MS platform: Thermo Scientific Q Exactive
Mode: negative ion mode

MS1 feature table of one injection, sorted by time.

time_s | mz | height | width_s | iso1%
251 | 297.243 | 2.0e5 | 16 | 23
251 | 105.979 | 1.6e5 | 17 | -
251 | 196.025 | 1.2e5 | 14 | -
251 | 249.088 | 1.1e5 | 12 | -
251 | 167.019 | 1.0e5 | 10 | -
251 | 232.979 | 9.5e4 | 14 | -
251 | 88.004 | 9.2e4 | 17 | -
251 | 153.067 | 8.4e4 | 12 | -
251 | 105.046 | 7.3e4 | 85 | -
251 | 149.969 | 6.8e4 | 17 | -
251 | 291.114 | 6.3e4 | 16 | -
251 | 235.121 | 6.2e4 | 16 | -
251 | 91.022 | 5.4e4 | 14 | -
251 | 149.009 | 5.3e4 | 16 | -
251 | 309.170 | 5.2e4 | 19 | -
251 | 308.186 | 4.2e4 | 10 | -
253 | 269.212 | 3.9e5 | 7 | 16
253 | 179.035 | 2.8e5 | 21 | -
253 | 185.154 | 2.7e5 | 10 | -
253 | 165.040 | 2.2e5 | 18 | -
253 | 147.012 | 1.6e5 | 17 | -
253 | 151.040 | 1.5e5 | 24 | -
253 | 108.045 | 1.4e5 | 10 | -
253 | 137.986 | 1.2e5 | 22 | 16
253 | 205.061 | 1.2e5 | 12 | -
253 | 130.059 | 1.2e5 | 14 | -
253 | 156.001 | 1.2e5 | 93 | -
253 | 287.103 | 1.0e5 | 7 | -
253 | 156.998 | 9.4e4 | 93 | -
253 | 137.940 | 8.6e4 | 12 | -
253 | 331.267 | 8.0e4 | 13 | -
253 | 145.087 | 8.0e4 | 16 | -
253 | 352.213 | 7.6e4 | 19 | -
253 | 136.991 | 7.2e4 | 99 | -
253 | 220.146 | 6.6e4 | 34 | -
253 | 167.071 | 4.7e4 | 10 | -
253 | 209.067 | 4.6e4 | 10 | -
253 | 253.087 | 4.2e4 | 6 | -
254 | 78.919 | 3.4e5 | 17 | -
254 | 163.040 | 3.0e5 | 12 | -
254 | 135.945 | 2.2e5 | 12 | -
254 | 166.051 | 1.9e5 | 7 | -
254 | 253.144 | 1.5e5 | 7 | -
254 | 167.020 | 1.3e5 | 6 | -
254 | 191.979 | 1.3e5 | 9 | -
254 | 391.288 | 9.0e4 | 13 | -
254 | 209.154 | 8.5e4 | 9 | -
254 | 78.986 | 8.5e4 | 12 | -
254 | 180.030 | 8.1e4 | 11 | -
254 | 152.046 | 7.7e4 | 16 | -
254 | 108.021 | 7.5e4 | 19 | -
254 | 122.975 | 7.2e4 | 39 | -
254 | 166.014 | 6.3e4 | 17 | -
254 | 113.024 | 5.9e4 | 11 | -
254 | 236.165 | 5.4e4 | 6 | -
254 | 117.019 | 5.1e4 | 49 | -
254 | 103.040 | 4.8e4 | 76 | -
254 | 141.046 | 4.8e4 | 19 | -
254 | 138.056 | 4.8e4 | 10 | -
254 | 200.093 | 4.5e4 | 9 | -
254 | 112.999 | 4.4e4 | 14 | -
254 | 325.184 | 4.2e4 | 22 | -
255 | 329.152 | 3.6e5 | 6 | -
255 | 131.037 | 3.1e5 | 7 | -
255 | 131.069 | 3.1e5 | 7 | -
255 | 116.928 | 2.9e5 | 43 | -
255 | 173.072 | 2.9e5 | 10 | -
255 | 118.066 | 2.4e5 | 6 | -
255 | 165.055 | 2.3e5 | 7 | -
255 | 299.259 | 2.2e5 | 7 | -
255 | 181.017 | 2.1e5 | 17 | -
255 | 92.928 | 2.1e5 | 7 | -
255 | 187.054 | 2.0e5 | 7 | -
255 | 92.050 | 2.0e5 | 6 | -
255 | 99.009 | 1.8e5 | 13 | -
255 | 330.919 | 1.7e5 | 7 | -
255 | 281.041 | 1.5e5 | 7 | -
255 | 145.053 | 1.3e5 | 6 | -
255 | 331.149 | 1.1e5 | 6 | -
255 | 167.836 | 1.1e5 | 7 | -
255 | 158.028 | 1.1e5 | 9 | -
255 | 119.947 | 1.1e5 | 9 | -
255 | 131.050 | 1.0e5 | 6 | -
255 | 156.066 | 9.2e4 | 7 | -
255 | 240.028 | 9.0e4 | 7 | -
255 | 160.043 | 8.7e4 | 7 | -
255 | 312.908 | 8.7e4 | 10 | -
255 | 84.009 | 8.1e4 | 13 | -
255 | 227.165 | 7.7e4 | 6 | -
255 | 173.004 | 7.5e4 | 6 | -
255 | 241.181 | 7.3e4 | 6 | -
255 | 332.915 | 7.0e4 | 7 | -
255 | 289.101 | 6.8e4 | 6 | -
255 | 98.949 | 6.6e4 | 35 | -
255 | 191.107 | 6.5e4 | 45 | -
255 | 169.833 | 5.8e4 | 9 | -
255 | 100.004 | 5.7e4 | 7 | -
255 | 185.039 | 5.6e4 | 7 | -
255 | 112.040 | 5.1e4 | 82 | -
255 | 145.050 | 4.7e4 | 25 | -
255 | 173.118 | 4.6e4 | 9 | -
255 | 114.019 | 4.5e4 | 38 | -
255 | 241.038 | 4.3e4 | 7 | -
255 | 117.928 | 4.1e4 | 37 | -
255 | 120.056 | 4.1e4 | 87 | -
257 | 188.035 | 4.6e5 | 7 | -
257 | 345.087 | 4.2e5 | 6 | -
257 | 235.181 | 3.8e5 | 7 | -
257 | 128.071 | 3.5e5 | 6 | -
257 | 155.082 | 3.5e5 | 6 | -
257 | 233.002 | 3.1e5 | 6 | -
257 | 162.019 | 3.0e5 | 10 | -
257 | 165.019 | 3.0e5 | 10 | -
257 | 271.228 | 2.9e5 | 6 | -
257 | 255.171 | 2.8e5 | 4 | -
257 | 149.024 | 2.3e5 | 16 | -
257 | 255.054 | 1.9e5 | 6 | -
257 | 227.028 | 1.6e5 | 6 | -
257 | 213.149 | 1.6e5 | 6 | -
257 | 94.925 | 1.5e5 | 6 | -
257 | 155.107 | 1.5e5 | 7 | -
257 | 199.134 | 1.4e5 | 6 | -
257 | 185.118 | 1.4e5 | 7 | -
257 | 132.045 | 1.3e5 | 24 | -
257 | 189.067 | 1.2e5 | 13 | -
257 | 183.041 | 1.2e5 | 6 | -
257 | 185.035 | 1.2e5 | 10 | -
257 | 141.092 | 1.1e5 | 7 | -
257 | 200.050 | 1.1e5 | 6 | -
257 | 84.020 | 1.1e5 | 7 | -
257 | 192.030 | 9.0e4 | 10 | -
257 | 248.034 | 8.8e4 | 7 | -
257 | 96.970 | 8.7e4 | 7 | -
257 | 206.082 | 8.2e4 | 6 | -
257 | 250.072 | 7.7e4 | 6 | -
257 | 185.082 | 7.6e4 | 19 | -
257 | 176.035 | 7.5e4 | 9 | -
257 | 94.030 | 7.4e4 | 110 | -
257 | 203.046 | 7.4e4 | 7 | -
257 | 168.030 | 7.2e4 | 19 | -
257 | 276.978 | 6.8e4 | 6 | -
257 | 178.051 | 6.6e4 | 7 | -
257 | 71.013 | 6.1e4 | 110 | -
257 | 313.238 | 5.7e4 | 7 | -
257 | 215.082 | 5.7e4 | 6 | -
257 | 170.082 | 5.6e4 | 10 | -
257 | 191.046 | 5.2e4 | 7 | -
257 | 169.087 | 5.2e4 | 110 | -
257 | 142.051 | 4.7e4 | 19 | -
257 | 139.015 | 4.7e4 | 19 | -
257 | 112.015 | 4.5e4 | 43 | -
257 | 211.134 | 4.4e4 | 19 | -
257 | 314.905 | 4.2e4 | 9 | -
257 | 268.098 | 4.1e4 | 7 | -
257 | 113.061 | 4.0e4 | 13 | -
258 | 279.098 | 4.5e5 | 6 | -
258 | 267.090 | 3.9e5 | 7 | -
258 | 156.030 | 3.7e5 | 6 | -
258 | 85.029 | 3.2e5 | 10 | -
258 | 98.025 | 3.1e5 | 103 | -
258 | 171.102 | 2.3e5 | 9 | -
258 | 132.868 | 2.3e5 | 16 | -
258 | 184.061 | 2.2e5 | 4 | -
258 | 130.087 | 2.0e5 | 77 | -
258 | 218.093 | 1.9e5 | 20 | -
258 | 154.051 | 1.8e5 | 10 | -
258 | 134.894 | 1.3e5 | 7 | -
258 | 161.035 | 1.1e5 | 14 | -
258 | 140.035 | 1.1e5 | 7 | -
258 | 124.040 | 1.1e5 | 6 | -
258 | 313.094 | 1.1e5 | 6 | -
258 | 214.072 | 1.1e5 | 4 | -
258 | 261.034 | 1.1e5 | 7 | -
258 | 134.866 | 1.0e5 | 14 | -
258 | 196.061 | 1.0e5 | 6 | -
258 | 150.056 | 9.7e4 | 9 | -
258 | 170.046 | 9.7e4 | 6 | -
258 | 201.113 | 9.6e4 | 7 | -
258 | 105.038 | 9.5e4 | 113 | -
258 | 139.076 | 8.7e4 | 22 | -
258 | 181.073 | 7.7e4 | 4 | -
258 | 125.035 | 7.4e4 | 10 | -
258 | 212.067 | 7.0e4 | 83 | -
258 | 127.076 | 6.5e4 | 9 | -
258 | 187.097 | 5.9e4 | 7 | -
258 | 122.024 | 5.9e4 | 22 | -
258 | 136.863 | 5.7e4 | 16 | -
258 | 236.997 | 5.2e4 | 12 | -
258 | 186.067 | 4.5e4 | 6 | -
258 | 99.045 | 4.4e4 | 17 | -
258 | 175.051 | 4.0e4 | 6 | -
258 | 189.030 | 4.0e4 | 11 | -
260 | 87.045 | 4.1e5 | 123 | -
260 | 184.051 | 3.7e5 | 7 | -
260 | 165.078 | 1.9e5 | 7 | -
260 | 215.015 | 1.6e5 | 10 | -
260 | 112.985 | 1.5e5 | 182 | -
260 | 263.115 | 1.1e5 | 6 | -
260 | 224.803 | 9.8e4 | 10 | -
260 | 324.135 | 7.5e4 | 7 | -
260 | 297.134 | 7.3e4 | 6 | -
260 | 168.056 | 7.0e4 | 24 | -
260 | 113.035 | 5.5e4 | 52 | -
260 | 217.011 | 5.5e4 | 7 | -
261 | 146.908 | 3.5e5 | 64 | -
261 | 148.906 | 1.4e5 | 23 | -
261 | 870.585 | 7.8e4 | 7 | 45
261 | 868.606 | 7.2e4 | 7 | 55
261 | 121.004 | 4.4e4 | 106 | -
261 | 135.050 | 4.3e4 | 76 | -
263 | 336.898 | 1.3e5 | 52 | -
264 | 194.905 | 1.8e5 | 13 | -
264 | 232.924 | 8.6e4 | 12 | -
264 | 194.939 | 6.5e4 | 9 | -
264 | 840.575 | 4.5e4 | 7 | -
264 | 842.554 | 4.4e4 | 7 | -
264 | 279.092 | 4.2e4 | 10 | -
266 | 173.957 | 1.2e5 | 54 | -
266 | 276.931 | 1.1e5 | 55 | -
266 | 174.954 | 7.8e4 | 57 | -
266 | 306.103 | 4.9e4 | 13 | -
266 | 197.093 | 4.9e4 | 76 | -
266 | 313.931 | 4.6e4 | 10 | -
267 | 157.998 | 5.9e4 | 13 | -
268 | 278.000 | 9.8e4 | 55 | -
268 | 251.097 | 8.9e4 | 9 | -
268 | 281.107 | 5.2e4 | 9 | -
270 | 405.903 | 2.2e5 | 9 | 29
270 | 187.051 | 1.7e5 | 16 | 9
270 | 116.071 | 6.5e4 | 113 | -
270 | 118.004 | 5.6e4 | 193 | -
270 | 172.061 | 5.5e4 | 9 | -
270 | 137.024 | 4.8e4 | 98 | -
271 | 405.908 | 2.4e5 | 9 | 26
271 | 488.169 | 1.9e5 | 9 | 22
271 | 378.130 | 1.3e5 | 9 | -
271 | 464.125 | 8.7e4 | 9 | -
271 | 502.154 | 7.2e4 | 7 | -
271 | 835.322 | 7.2e4 | 7 | 50
271 | 378.136 | 6.7e4 | 9 | -
271 | 200.056 | 6.0e4 | 10 | -
271 | 295.086 | 5.7e4 | 10 | -
271 | 263.052 | 5.5e4 | 10 | -
271 | 97.040 | 4.9e4 | 98 | -
271 | 544.201 | 4.6e4 | 7 | -
271 | 348.120 | 4.3e4 | 6 | -
271 | 490.149 | 4.3e4 | 10 | -
273 | 181.061 | 4.1e5 | 7 | 8
273 | 95.980 | 4.0e5 | 80 | -
273 | 366.161 | 2.2e5 | 10 | 26
273 | 166.983 | 1.1e5 | 57 | -
273 | 94.951 | 1.0e5 | 16 | -
273 | 257.924 | 4.7e4 | 55 | -
274 | 219.175 | 2.9e5 | 145 | -
274 | 96.977 | 2.8e5 | 79 | -
274 | 406.427 | 2.2e5 | 10 | 29
274 | 258.921 | 1.8e5 | 55 | -
274 | 96.009 | 1.6e5 | 121 | -
274 | 120.016 | 1.5e5 | 77 | 16
274 | 95.010 | 1.3e5 | 10 | -
274 | 78.967 | 5.4e4 | 77 | -
276 | 130.931 | 3.2e5 | 25 | -
276 | 132.929 | 1.6e5 | 14 | -
276 | 300.968 | 8.4e4 | 57 | -
276 | 78.986 | 8.1e4 | 10 | -
276 | 96.985 | 6.7e4 | 82 | -
276 | 222.990 | 6.2e4 | 55 | -
276 | 102.038 | 5.6e4 | 115 | -
276 | 77.969 | 5.4e4 | 79 | -
276 | 188.905 | 4.9e4 | 63 | -
277 | 146.082 | 5.5e4 | 9 | -
278 | 100.022 | 6.0e4 | 115 | -
280 | 72.009 | 6.8e4 | 98 | -
280 | 155.947 | 5.7e4 | 54 | -
280 | 137.027 | 4.3e4 | 58 | -
281 | 196.994 | 3.3e5 | 57 | -
281 | 194.939 | 6.5e4 | 38 | -
283 | 94.951 | 1.2e5 | 13 | -
284 | 106.041 | 1.0e5 | 6 | -
286 | 100.985 | 5.6e4 | 55 | -
286 | 313.931 | 4.7e4 | 40 | -
289 | 235.953 | 3.7e5 | 58 | -
289 | 99.006 | 1.3e5 | 61 | -
289 | 105.989 | 6.0e4 | 124 | -
289 | 236.953 | 4.7e4 | 58 | -
289 | 298.913 | 4.2e4 | 38 | -
290 | 124.051 | 1.9e5 | 12 | -
293 | 159.009 | 7.2e4 | 55 | -
297 | 205.061 | 9.2e4 | 10 | -
297 | 134.973 | 7.9e4 | 48 | -
297 | 160.067 | 4.8e4 | 56 | -
299 | 109.040 | 3.2e5 | 38 | 6
299 | 155.027 | 6.2e4 | 160 | 19
299 | 156.005 | 5.6e4 | 105 | -
300 | 147.946 | 1.6e5 | 44 | -
300 | 215.837 | 1.1e5 | 44 | -
300 | 149.944 | 7.7e4 | 44 | -
300 | 147.032 | 5.2e4 | 100 | -
302 | 209.045 | 1.2e5 | 50 | -
302 | 226.801 | 4.7e4 | 28 | -
302 | 193.071 | 4.0e4 | 16 | -
303 | 136.040 | 1.6e5 | 19 | 9
303 | 148.906 | 1.5e5 | 38 | -
303 | 86.025 | 1.2e5 | 135 | -
303 | 157.997 | 9.7e4 | 31 | -
303 | 156.991 | 5.6e4 | 84 | -
303 | 221.030 | 4.9e4 | 55 | -
303 | 178.815 | 4.1e4 | 38 | -
306 | 103.956 | 4.1e4 | 43 | -
308 | 176.983 | 6.5e4 | 53 | -
308 | 220.178 | 4.5e4 | 167 | -
309 | 146.966 | 1.0e5 | 40 | -
309 | 95.010 | 7.8e4 | 15 | -
311 | 335.125 | 1.5e5 | 21 | 16
311 | 110.025 | 1.1e5 | 16 | -
311 | 283.083 | 1.0e5 | 37 | -
312 | 305.114 | 4.2e4 | 22 | -
314 | 221.104 | 1.1e5 | 63 | -
314 | 94.951 | 8.5e4 | 15 | -
314 | 226.801 | 5.9e4 | 19 | -
315 | 224.803 | 1.3e5 | 44 | -
315 | 346.090 | 4.7e4 | 49 | -
315 | 115.003 | 4.0e4 | 52 | -
317 | 125.899 | 2.2e5 | 69 | -
317 | 119.947 | 1.4e5 | 22 | -
317 | 147.066 | 1.1e5 | 41 | -
317 | 286.912 | 9.6e4 | 18 | -
317 | 74.961 | 5.2e4 | 16 | -
318 | 158.124 | 9.7e4 | 10 | -
318 | 121.944 | 4.2e4 | 25 | -
320 | 210.931 | 3.8e5 | 24 | -
321 | 345.087 | 4.2e5 | 49 | -
321 | 250.981 | 2.7e5 | 16 | -
321 | 209.934 | 9.4e4 | 22 | -
321 | 327.077 | 8.7e4 | 40 | -
321 | 252.978 | 8.5e4 | 19 | -
321 | 111.020 | 6.6e4 | 99 | -
321 | 242.176 | 6.6e4 | 38 | -
321 | 371.101 | 5.5e4 | 21 | -
321 | 293.028 | 4.7e4 | 15 | -
321 | 224.165 | 4.3e4 | 78 | -
321 | 173.829 | 4.1e4 | 27 | -
324 | 312.908 | 1.6e5 | 25 | 25
324 | 206.082 | 7.1e4 | 44 | -
324 | 95.010 | 4.5e4 | 10 | -
325 | 158.126 | 6.6e4 | 44 | -
325 | 234.048 | 4.8e4 | 21 | -
327 | 329.152 | 3.1e5 | 18 | 19
327 | 203.034 | 2.3e5 | 15 | -
327 | 223.029 | 1.7e5 | 19 | -
327 | 225.026 | 1.5e5 | 19 | -
327 | 337.071 | 6.5e4 | 18 | -
327 | 227.023 | 5.6e4 | 16 | -
327 | 150.886 | 5.2e4 | 22 | -
327 | 240.054 | 5.0e4 | 15 | -
328 | 173.004 | 3.0e5 | 12 | -
328 | 205.031 | 7.1e4 | 16 | -
328 | 212.031 | 6.0e4 | 15 | -
330 | 171.832 | 9.9e4 | 25 | -
330 | 108.902 | 7.3e4 | 61 | -
330 | 275.981 | 6.7e4 | 16 | -
330 | 207.047 | 6.4e4 | 30 | -
330 | 323.011 | 6.4e4 | 12 | -
330 | 210.033 | 4.8e4 | 18 | -
331 | 128.999 | 3.3e5 | 25 | -
331 | 276.978 | 3.2e5 | 15 | 12
331 | 167.836 | 3.2e5 | 30 | -
331 | 169.833 | 2.6e5 | 27 | -
331 | 136.891 | 2.2e5 | 21 | -
331 | 130.996 | 2.2e5 | 24 | -
331 | 135.894 | 8.3e4 | 19 | -
331 | 246.056 | 5.6e4 | 19 | -
331 | 110.899 | 5.3e4 | 37 | -
331 | 214.027 | 4.7e4 | 43 | -
331 | 171.830 | 4.6e4 | 36 | -
331 | 132.900 | 4.3e4 | 18 | -
333 | 144.035 | 1.1e5 | 48 | -
333 | 329.922 | 1.1e5 | 22 | -
333 | 146.032 | 7.7e4 | 37 | -
333 | 152.883 | 5.2e4 | 24 | -
333 | 125.946 | 4.1e4 | 9 | -
334 | 97.965 | 4.8e4 | 28 | -
336 | 116.004 | 1.9e5 | 59 | -
336 | 170.051 | 6.2e4 | 104 | -
336 | 174.964 | 5.3e4 | 56 | -
337 | 118.001 | 1.3e5 | 54 | -
342 | 169.007 | 9.2e4 | 94 | -
343 | 171.004 | 9.0e4 | 85 | -
346 | 224.007 | 1.2e5 | 89 | -
348 | 123.949 | 1.9e5 | 13 | -
348 | 222.010 | 9.3e4 | 89 | -
351 | 160.867 | 8.8e4 | 98 | -
351 | 226.004 | 6.2e4 | 69 | -
352 | 162.866 | 4.2e4 | 105 | -
355 | 158.871 | 1.9e5 | 88 | -
357 | 301.107 | 1.0e5 | 37 | -
361 | 157.998 | 5.3e4 | 39 | -
363 | 335.125 | 6.7e4 | 28 | -
364 | 371.101 | 4.3e4 | 32 | -
367 | 236.033 | 4.4e4 | 27 | -
